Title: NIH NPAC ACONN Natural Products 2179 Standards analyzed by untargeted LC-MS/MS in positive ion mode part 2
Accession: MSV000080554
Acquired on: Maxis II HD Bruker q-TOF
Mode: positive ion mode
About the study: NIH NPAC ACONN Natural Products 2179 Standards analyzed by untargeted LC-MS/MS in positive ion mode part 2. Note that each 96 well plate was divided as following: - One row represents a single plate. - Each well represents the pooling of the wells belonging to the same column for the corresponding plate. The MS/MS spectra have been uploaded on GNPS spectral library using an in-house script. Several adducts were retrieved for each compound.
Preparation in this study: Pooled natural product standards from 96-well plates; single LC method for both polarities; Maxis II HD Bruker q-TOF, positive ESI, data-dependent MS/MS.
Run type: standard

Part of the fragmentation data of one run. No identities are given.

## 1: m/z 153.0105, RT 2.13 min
strong (>30%): 97.0082 78.9966 140.9804 141.0153 123.0093
medium (5-30%): 118.0176 138.9990 101.0157 110.0229 88.9924 122.9683 127.0026 104.9966 109.0118

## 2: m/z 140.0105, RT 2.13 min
strong (>30%): 97.0080 78.9959
medium (5-30%): 99.0031 124.9664 79.0178 119.0160 125.0040 125.9724 110.0134 127.9545 104.9612 126.9811 92.9804 95.0085

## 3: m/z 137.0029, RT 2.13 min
strong (>30%): 95.0097 86.9918 95.9988
medium (5-30%): 104.0145 97.0001 86.0011 116.0098 77.9874 76.9981 87.9960 87.9266 102.9517
weak (<5%): 109.9876 97.9956

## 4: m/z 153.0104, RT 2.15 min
strong (>30%): 97.0074 104.9960
medium (5-30%): 123.0080 140.9803 139.0010 109.0101 118.0169 90.9522 122.9690 141.9874 72.9409 141.0151 79.0182 108.9897

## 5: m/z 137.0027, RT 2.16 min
strong (>30%): 95.0091 86.9918 95.9986
medium (5-30%): 104.0150 86.0024 77.9877 105.0046 97.0016 76.9955 116.9959
weak (<5%): 74.9689 134.0175 88.9913 91.8814

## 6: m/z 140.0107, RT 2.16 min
strong (>30%): 99.0038 97.0089 101.9962 80.9882 90.9814
medium (5-30%): 125.9741 124.9652 122.9704 87.9956 110.0117 125.0013 117.0116 119.0134 78.9930

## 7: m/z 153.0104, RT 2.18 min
strong (>30%): 97.0076 110.0193
medium (5-30%): 123.0102 141.0170 104.9943 78.9962 140.9804 122.9720 127.0531 141.9877 90.9756 90.9473 92.0070 106.9740

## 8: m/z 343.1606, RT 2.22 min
strong (>30%): 79.0205
medium (5-30%): 343.1649 258.1148 204.9577 226.0850 227.0940 205.9692
weak (<5%): 142.9499 143.9521 229.1215 181.0561 105.0694 242.0791 119.0838

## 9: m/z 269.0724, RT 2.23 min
strong (>30%): 152.9910 95.0083 79.0220 189.0055 146.0080
medium (5-30%): 116.0063 170.9958 105.0686 207.0220 104.0148 249.0154 95.0435 125.0122 129.0688

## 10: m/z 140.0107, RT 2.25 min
strong (>30%): 97.0087 99.0020
medium (5-30%): 124.9660 78.9955 88.9896 117.0160 80.9951 108.9913 90.9884 109.9633 119.0119 111.9567 81.0206 124.9901

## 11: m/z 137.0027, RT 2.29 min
strong (>30%): 95.0086 95.9994 86.9921
medium (5-30%): 86.0034 104.0131 116.0054 77.9855 86.9778 97.0002 74.0112 107.0019
weak (<5%): 74.9753 108.0108 102.9531

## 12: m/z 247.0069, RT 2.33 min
strong (>30%): 159.0077 187.0017 186.9281 143.0126 143.9836 171.9063 168.9175
medium (5-30%): 168.9911 153.8956 125.0009 189.9145 90.9029 204.9398 140.9953

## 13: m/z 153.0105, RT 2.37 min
strong (>30%): 97.0077 110.0191 78.9953
medium (5-30%): 118.0197 141.9884 143.9688 104.9948 122.9702 106.9728 101.0130 123.0078 141.0177 108.9894 140.9835

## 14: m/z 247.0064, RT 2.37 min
strong (>30%): 159.0077 186.9288 171.9058 187.0015 143.0127 168.9172 153.8932 143.9830 168.9908
medium (5-30%): 125.0024 140.9958 189.9126 90.9016 125.9725

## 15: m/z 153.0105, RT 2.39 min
strong (>30%): 97.0069 78.9950
medium (5-30%): 140.9823 104.9967 141.0182 101.0139 108.9900 142.9768 79.0193 141.9868 123.0082 100.9970 139.0029 74.9290

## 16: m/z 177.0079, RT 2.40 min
strong (>30%): 95.0093 104.0147 116.0065 86.9956
medium (5-30%): 96.0038 86.0034 117.0035 125.0114 105.0114 108.9978 77.9869 97.0031 87.9959 146.0084

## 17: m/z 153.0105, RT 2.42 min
strong (>30%): 97.0077 78.9947
medium (5-30%): 140.9773 104.9948 122.9687 90.9483 123.0093 141.0170 101.0138 109.0107 90.9706 72.9383 100.9455 150.9696

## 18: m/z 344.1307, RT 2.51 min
strong (>30%): 224.0721 121.0649 344.1281
medium (5-30%): 103.0559 93.0696 79.0201 105.0451 225.0764 91.0535 122.0683 158.1175 95.0489 166.0670 144.9481

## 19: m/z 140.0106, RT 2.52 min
strong (>30%): 97.0083 99.0021 78.9955 80.9915 124.9665
medium (5-30%): 110.0083 125.9691 90.9864 97.9960 106.0105 79.0216 101.9920 106.9862 86.9911

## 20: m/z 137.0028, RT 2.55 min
strong (>30%): 95.0105 95.9985 86.9920 104.0143
medium (5-30%): 77.9853 86.0033 116.0052 125.0121 107.0018 78.9967 76.9957 87.9925
weak (<5%): 105.0201 96.8777

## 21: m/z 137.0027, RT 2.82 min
strong (>30%): 95.0092 86.9918 95.9981 104.0147
medium (5-30%): 86.0034 77.9849 116.0048 107.0023 125.0098 76.9947 79.0183 116.9964
weak (<5%): 87.9958 100.9287

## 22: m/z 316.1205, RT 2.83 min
strong (>30%): 141.0698 199.0771 169.0631 197.0607 227.0711
medium (5-30%): 115.0557 179.0678 250.0892 253.0848 316.1178 225.0586 167.0699 164.0626 150.0756

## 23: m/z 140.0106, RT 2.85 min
strong (>30%): 97.0076 99.0038 124.9649 78.9955
medium (5-30%): 118.9938 80.9917 101.9968 125.9585 125.0026 108.9904 79.9851 92.9882 88.9906 91.9677

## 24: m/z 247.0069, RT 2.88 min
strong (>30%): 159.0077 187.0031 186.9291 143.0119 168.9904 143.9841
medium (5-30%): 140.9970 153.8940 171.9035 168.9158 189.9162 171.9759 90.9039 108.9149

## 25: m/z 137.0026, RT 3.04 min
strong (>30%): 95.9988 95.0085 86.9926 86.0040
medium (5-30%): 104.0143 77.9851 116.0054 125.0115 97.0042 76.9995 87.9951
weak (<5%): 107.0033 97.0351 95.0891

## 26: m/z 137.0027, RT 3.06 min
strong (>30%): 95.0098 95.9990 86.9928 104.0131
medium (5-30%): 77.9871 86.0018 116.0042 97.0025 116.9942 125.0128 92.9104 99.0044
weak (<5%): 77.9621 86.0661

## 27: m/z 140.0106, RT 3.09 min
strong (>30%): 78.9975 97.0076 80.9927 99.0063 124.9652 88.9888 95.9684 101.9924
medium (5-30%): 90.9776 100.9997 125.9717 107.0084 115.0194

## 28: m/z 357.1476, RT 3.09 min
strong (>30%): 339.1331 153.0721 238.0921 307.1078
medium (5-30%): 311.1369 181.0663 251.0809 211.0790 340.1433 255.0711 106.0656 249.0975 152.0650 279.1151

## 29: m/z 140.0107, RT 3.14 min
strong (>30%): 99.0023 97.0053
medium (5-30%): 79.0210 124.9665 106.9680 108.9704 79.9858 125.9743 78.9985 100.0979 109.9755 119.9949 117.0058 120.9748

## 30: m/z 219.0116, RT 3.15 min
strong (>30%): 159.0076
medium (5-30%): 143.9832 99.0041 140.9968 158.9431 201.0013 140.0145 160.9453
weak (<5%): 122.9831 145.9870 163.9607 176.0466 176.9758 99.9860

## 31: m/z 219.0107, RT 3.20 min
strong (>30%): 159.0054 143.9849
medium (5-30%): 97.0088 158.9544 140.9958 125.9723 176.9855 148.0833 134.9618 171.0641 161.0975 117.0694 160.0105 141.9984

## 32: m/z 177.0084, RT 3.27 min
strong (>30%): 95.0087 104.0133 86.0022 116.0050
medium (5-30%): 96.0078 117.0050 97.0001 86.9944 125.0105 105.0138 108.9920 91.0529 147.0081 77.9943

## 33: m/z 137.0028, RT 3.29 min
strong (>30%): 95.0081 95.9985 104.0148 86.9932
medium (5-30%): 77.9879 86.0032 116.0047 125.0126 118.9944 105.0043 97.0015
weak (<5%): 76.9962 108.0111 78.9947

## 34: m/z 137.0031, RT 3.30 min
strong (>30%): 86.9922 95.9999 95.0091 104.0141 86.0037
medium (5-30%): 77.9878 76.9988 97.0020 78.9916 99.0011 108.0101
weak (<5%): 87.1086 87.9903 87.9277

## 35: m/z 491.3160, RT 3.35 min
strong (>30%): 257.1508 354.1168
medium (5-30%): 372.1309 297.1352 414.1335 257.1152 258.1544 155.9845 137.9725 213.1243
weak (<5%): 132.0934 229.1309 265.1405 291.1327

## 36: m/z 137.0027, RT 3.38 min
strong (>30%): 86.9914 95.0087 95.9987 104.0136 86.0020
medium (5-30%): 77.9852 116.0065 87.9972 87.9266 74.0085 108.0133 78.9935 105.0152
weak (<5%): 97.0022

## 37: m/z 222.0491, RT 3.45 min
strong (>30%): 156.0257 144.0272 171.0493
medium (5-30%): 165.0334 147.0199 145.9787 126.0266 107.0532 153.0297 130.0295 213.0164 129.0038 215.1061 180.0607

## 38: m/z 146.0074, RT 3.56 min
strong (>30%): 95.0095 96.0007 134.9189 86.9930 116.0091
medium (5-30%): 99.0069 97.0060 77.9889 90.9462 104.0172 113.0212 117.9752 125.0116 74.9713

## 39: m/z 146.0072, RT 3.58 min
strong (>30%): 96.0014 95.0084 86.9926 87.9980 90.9513
medium (5-30%): 72.9348 103.9962 108.9570 91.9504 116.9104 99.9656 138.9378 94.8737 87.9272

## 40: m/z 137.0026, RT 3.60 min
strong (>30%): 86.9921 95.0093 104.0140 95.9969 86.0024
medium (5-30%): 77.9874 116.0066 87.9979 97.0024
weak (<5%): 99.0053 104.1149 78.9415 78.9876 94.9873

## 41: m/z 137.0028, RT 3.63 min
strong (>30%): 86.9919 95.0089 95.9989 104.0149 77.9870 86.0015
medium (5-30%): 116.0051 87.9958 76.9963 97.0039 107.0044 87.9274 87.0158 109.9880

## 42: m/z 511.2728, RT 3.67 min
strong (>30%): 245.1188 217.1228
medium (5-30%): 246.1230 199.1110 218.1247 173.1341 171.1173 158.1105 231.1384
weak (<5%): 161.1305 95.0873 184.0906 145.1023 189.1296

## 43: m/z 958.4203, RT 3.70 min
strong (>30%): 471.2023
medium (5-30%): 349.0934 415.1452 383.1167 334.0655 416.1404 319.1076 355.0862 472.2043 440.1962 245.1208 374.1035 382.0909 175.0728

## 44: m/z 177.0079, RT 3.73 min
strong (>30%): 95.0092 104.0140 96.0056
medium (5-30%): 86.0023 117.0033 116.0056 91.0526 86.9933 125.0117 76.9980 106.0139 105.0143 118.0015 126.0075

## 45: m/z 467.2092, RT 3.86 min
strong (>30%): 425.1594 467.2067 383.1513 237.1122
medium (5-30%): 353.1009 426.1613 410.1363 278.0930 368.1275 395.1175 326.1131 384.1594 309.1133 271.1345

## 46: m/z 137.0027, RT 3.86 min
strong (>30%): 104.0159 86.9915 95.0093 95.9968 86.0058 77.9869
medium (5-30%): 76.9977 94.9941 87.0094 125.0123 116.0047 95.9792 83.9456 99.0115

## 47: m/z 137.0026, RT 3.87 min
strong (>30%): 95.9984 95.0085 86.9924 104.0135 86.0030
medium (5-30%): 77.9863 116.0046 108.0127 97.0027 99.0046 96.0224 76.9975 70.9795 95.9777

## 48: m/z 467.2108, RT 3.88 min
strong (>30%): 425.1640 383.1422 467.2085
medium (5-30%): 341.1365 279.1065 310.1248 237.1037 309.1150 308.1053 235.0741 395.1138 379.1366 393.1701 214.8376

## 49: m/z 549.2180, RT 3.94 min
strong (>30%): 251.0899 219.0656 235.0962 415.1419 203.0717 471.2028
medium (5-30%): 191.0709 119.0489 218.0594 176.0497 236.0709 159.0364 252.0981 204.0796

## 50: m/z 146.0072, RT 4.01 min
strong (>30%): 95.0106 86.9921 86.0021
medium (5-30%): 80.0093 113.0174 119.0878 95.9974 97.9931 77.0908 100.9417 118.9254 116.9054

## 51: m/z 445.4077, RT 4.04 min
strong (>30%): 205.1973 149.1328 95.0846
medium (5-30%): 81.0703 135.1139 107.0844 121.1044 109.0926 79.0540 149.0642 176.0396 256.0450 341.3035 200.1514

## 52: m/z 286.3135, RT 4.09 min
strong (>30%): 286.3120
medium (5-30%): 83.0899 105.0366 188.0643 123.0811 145.0211 269.1318

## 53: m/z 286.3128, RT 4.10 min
strong (>30%): 286.3096
medium (5-30%): 71.0826 174.9908 233.0861 209.1546 190.9699 268.3053 181.0122 192.9568 276.8785 262.1461 149.0112

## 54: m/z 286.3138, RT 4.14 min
strong (>30%): 286.3112
medium (5-30%): 175.1487 93.0725
weak (<5%): 268.3031 198.0859 152.8994

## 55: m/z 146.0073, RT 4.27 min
strong (>30%): 95.0094 95.9958 86.9951 104.0135
medium (5-30%): 86.0055 86.8983 146.0070 71.9238 90.9354 87.1130 86.0608 86.1056 85.8932 116.0037

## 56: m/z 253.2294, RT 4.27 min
strong (>30%): 253.2301
medium (5-30%): 139.9257 71.0540 162.9568 206.9399 105.0728 210.9323 105.1128 128.0624 83.0599 92.0597 211.9527 159.8864 158.9504

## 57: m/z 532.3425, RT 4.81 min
strong (>30%): 473.3037
medium (5-30%): 532.3438 474.3024 475.3068
weak (<5%): 119.0807 82.0244 342.0038 220.9613 134.1002 243.9203 471.3767 316.9918

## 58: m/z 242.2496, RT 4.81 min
strong (>30%): 242.2507
medium (5-30%): 129.9957 157.9242 164.9775 186.1849 70.0641 132.9536 83.0845 203.8805 131.0168 84.0792
weak (<5%): 224.2440

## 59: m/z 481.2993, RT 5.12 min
strong (>30%): 135.1183 149.1322
medium (5-30%): 219.1758 93.0697 107.0851 145.0992 191.1815 201.1624 159.1136 73.0300 206.0940 161.0969 191.0750 97.0588

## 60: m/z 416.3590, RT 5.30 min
strong (>30%): 79.0198 338.3410
medium (5-30%): 321.3129 339.3434 149.1325 81.0150 135.1155 163.1461 93.0699 123.1148
weak (<5%): 320.3349 322.3157 80.0168 303.3004

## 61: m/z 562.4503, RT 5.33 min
strong (>30%): 500.4447 544.4397 282.3182
medium (5-30%): 501.4521 545.4470 368.3134 298.3128 322.3128 119.0855 282.2765 105.0740 131.0872 110.0698 310.3050

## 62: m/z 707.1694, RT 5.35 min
strong (>30%): 707.1700
medium (5-30%): 539.4105
weak (<5%): 371.1665 225.0443 357.0695 301.0608 299.0626 300.0731 362.0310 223.0637 540.4097 286.9844 227.0436 369.9222

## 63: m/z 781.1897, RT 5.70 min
strong (>30%): 781.1912
medium (5-30%): 779.5097 300.0649
weak (<5%): 301.0787 225.0417 392.8927 765.7669 356.0702 506.1242 135.0007 386.2364 410.9961 653.9402 118.0843

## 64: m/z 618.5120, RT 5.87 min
strong (>30%): 618.5126 354.3737 338.3771 600.5010
medium (5-30%): 339.3836 556.5071 378.3710 355.3741 601.5023 133.1008 159.1153
weak (<5%): 422.3639 352.3927 131.0843

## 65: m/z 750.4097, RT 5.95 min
strong (>30%): 709.3842 710.3879
medium (5-30%): 711.3837 693.3541
weak (<5%): 694.3533 695.3557 387.2098 487.1828 712.3895 333.0675 653.3190 147.1173

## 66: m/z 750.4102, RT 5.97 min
strong (>30%): 709.3845 710.3893
medium (5-30%): 711.3847 693.3552 694.3588
weak (<5%): 695.3552 333.0667 331.1466 387.2070 712.3871 269.1003 653.3265

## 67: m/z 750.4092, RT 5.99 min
strong (>30%): 709.3839 710.3867 711.3834
medium (5-30%): 693.3534 694.3566 695.3533
weak (<5%): 712.3856 331.1463 387.2097 333.0686 487.1844

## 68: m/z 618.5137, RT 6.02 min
strong (>30%): 618.5099 556.5117 338.3786 600.5009 354.3748
medium (5-30%): 557.5158 406.4046 601.4954 378.3773 339.3837 159.1172 352.3969 407.4105 105.0702

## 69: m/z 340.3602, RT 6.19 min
strong (>30%): 184.9008 215.1465 123.0760 147.1147 199.9578 165.9510

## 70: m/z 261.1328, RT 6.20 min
strong (>30%): 261.1318
medium (5-30%): 194.0138 170.9962 174.0674 206.1168 161.0946 148.0797 154.9590 133.0919 178.9871 122.0547 164.9440 116.0423 123.0446

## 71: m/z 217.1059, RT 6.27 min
strong (>30%): 217.1099
medium (5-30%): 110.9571 135.9273 130.9922
weak (<5%): 80.9464

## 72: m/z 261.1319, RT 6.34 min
strong (>30%): 261.1302
medium (5-30%): 170.9957 194.0132 92.9492 133.0673 189.0077
weak (<5%): 217.0416 245.1550 152.9908 70.0628 176.0044 194.2266 140.9521 112.0763

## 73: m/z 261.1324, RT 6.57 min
strong (>30%): 261.1322
medium (5-30%): 170.9975 152.9850 154.9701 152.8861 190.0894 228.8927 221.0463 79.0426
weak (<5%): 107.9510 106.0629 153.9628 180.9914 128.0584

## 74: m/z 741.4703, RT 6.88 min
strong (>30%): 663.4597 607.3967 495.2684 551.3311 439.2043 383.1397 664.4643
medium (5-30%): 496.2707 608.3956 552.3340 327.0790 440.2019 663.3962 665.4704

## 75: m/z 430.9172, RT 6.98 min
strong (>30%): 226.9528 158.9645 90.9768
medium (5-30%): 295.0827 227.9613 367.2485 182.0874 150.1872 204.9919
weak (<5%): 264.1147 305.1347 189.0184 343.1556 182.8856

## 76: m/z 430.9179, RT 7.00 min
strong (>30%): 226.9522 90.9763 158.9642
medium (5-30%): 104.9700 85.0028 324.1423 209.0137 347.0013 373.1366 275.1317 148.9833 258.8262 324.2385 80.9367

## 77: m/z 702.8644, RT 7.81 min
strong (>30%): 226.9515 90.9767 158.9652 362.9277
medium (5-30%): 430.9146 294.9385
weak (<5%): 498.9057 227.9538

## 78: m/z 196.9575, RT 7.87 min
strong (>30%): 134.9569 152.9680
medium (5-30%): 90.9504 101.9460 72.9371 114.9403 119.9341 74.9523 125.9873 79.0193 70.9567 71.9504 87.9002 92.9485

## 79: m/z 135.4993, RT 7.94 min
strong (>30%): 95.0088 86.0026 86.9924 95.9976 72.9351 90.9465 104.0140 108.9576
medium (5-30%): 116.0068 97.0060 126.9762 87.9043 100.9454 119.0152

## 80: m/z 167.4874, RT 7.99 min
strong (>30%): 134.9570 152.9672 100.0016 134.9195
medium (5-30%): 101.9980 90.9485 123.9920 108.0174 152.9320 150.9522 79.0202 109.0061 72.9353 116.9088

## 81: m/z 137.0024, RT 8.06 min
strong (>30%): 95.0094 86.9918 95.9988 104.0150
medium (5-30%): 116.0049 86.0022 77.9878 99.0065 108.0129 97.0040 78.9904
weak (<5%): 125.0089 71.0074 76.9959

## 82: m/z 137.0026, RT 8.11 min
strong (>30%): 95.9978 95.0085 86.9922
medium (5-30%): 86.0018 104.0138 116.0067 77.9864 125.0092 87.9989 97.0004 118.9911 102.9551 117.0027
weak (<5%): 108.9595

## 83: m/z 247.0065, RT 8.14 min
strong (>30%): 159.0075 187.0022 143.0128 186.9278 171.9064
medium (5-30%): 168.9168 168.9924 125.0015 143.9838 140.9965 90.9023 153.8958 189.9135 97.0075

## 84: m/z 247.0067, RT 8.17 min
strong (>30%): 159.0077 187.0018 143.0119 143.9830
medium (5-30%): 186.9281 168.9919 171.9063 140.9963 153.8956 189.9135 124.9995 90.9016 99.0022 168.9158

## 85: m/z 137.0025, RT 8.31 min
strong (>30%): 95.0087 86.9917 95.9984 104.0142 77.9867
medium (5-30%): 86.0024 116.0065 76.9952 108.0120 117.0076 102.9535
weak (<5%): 87.9996 87.9296 87.0836

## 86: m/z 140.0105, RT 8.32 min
strong (>30%): 97.0061 99.0027 124.9655
medium (5-30%): 78.9973 119.0141 96.9851 79.0196 126.9793 90.9895 125.9776 118.0178 106.9530 80.9913 108.9699

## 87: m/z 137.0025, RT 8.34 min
strong (>30%): 95.0084 86.9917 95.9984 104.0146 77.9870
medium (5-30%): 87.9935 116.0047 86.0033 125.0081 76.9968 74.9781 97.0101 107.0049 110.0000

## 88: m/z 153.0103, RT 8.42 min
strong (>30%): 97.0073 78.9955 140.9783 141.0156
medium (5-30%): 90.9475 101.0147 132.0152 110.0192 72.9351 104.9944 120.9382 123.0090 108.9901 79.0194
